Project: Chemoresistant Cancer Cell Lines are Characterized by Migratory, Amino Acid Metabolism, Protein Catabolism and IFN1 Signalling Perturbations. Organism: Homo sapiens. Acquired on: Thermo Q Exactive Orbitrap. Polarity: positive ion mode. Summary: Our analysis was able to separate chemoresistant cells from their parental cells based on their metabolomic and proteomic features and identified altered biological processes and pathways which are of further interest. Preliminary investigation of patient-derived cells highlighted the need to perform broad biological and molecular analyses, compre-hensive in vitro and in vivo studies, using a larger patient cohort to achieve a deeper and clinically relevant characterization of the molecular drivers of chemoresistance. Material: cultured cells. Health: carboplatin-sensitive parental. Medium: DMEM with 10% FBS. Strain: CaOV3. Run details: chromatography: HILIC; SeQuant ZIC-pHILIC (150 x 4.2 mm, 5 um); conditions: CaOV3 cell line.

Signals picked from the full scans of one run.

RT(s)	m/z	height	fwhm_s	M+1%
904	492.1264	2.6e6	15	24
904	330.9369	2.1e6	14	-
904	332.9815	2.0e6	14	-
904	390.9395	1.8e6	14	-
904	431.0599	1.7e6	11	-
904	359.0051	1.0e6	10	-
904	498.8390	1.0e6	13	-
905	371.1039	2.9e6	12	-
905	604.9362	2.4e6	10	-
905	489.0186	2.3e6	11	-
905	546.9772	2.1e6	11	-
905	532.8814	1.6e6	15	-
905	231.0330	1.6e6	15	-
905	450.8955	1.6e6	16	-
905	636.7842	1.1e6	20	-
905	606.9326	1.0e6	9	-
906	429.0626	6.1e6	11	-
906	337.1094	3.5e6	10	-
906	482.8308	3.5e6	15	-
906	484.8279	2.2e6	16	-
906	338.0961	2.1e6	14	-
906	592.9241	1.5e6	10	-
906	506.8572	1.4e6	16	-
906	310.9520	1.2e6	15	-
906	419.0478	1.1e6	10	-
907	364.9161	6.3e6	15	-
907	359.0915	5.3e6	10	-
907	101.0712	4.8e6	15	-
907	105.0425	4.4e6	73	-
907	213.0484	4.3e6	13	-
907	417.0503	4.2e6	10	-
907	475.0091	3.1e6	9	-
907	253.0147	2.9e6	13	-
907	477.0062	1.9e6	11	-
907	602.9383	1.7e6	12	-
907	532.9679	1.7e6	9	-
907	534.8784	1.6e6	12	-
907	542.7868	1.6e6	15	-
907	392.9371	1.3e6	15	-
907	534.9666	1.3e6	9	-
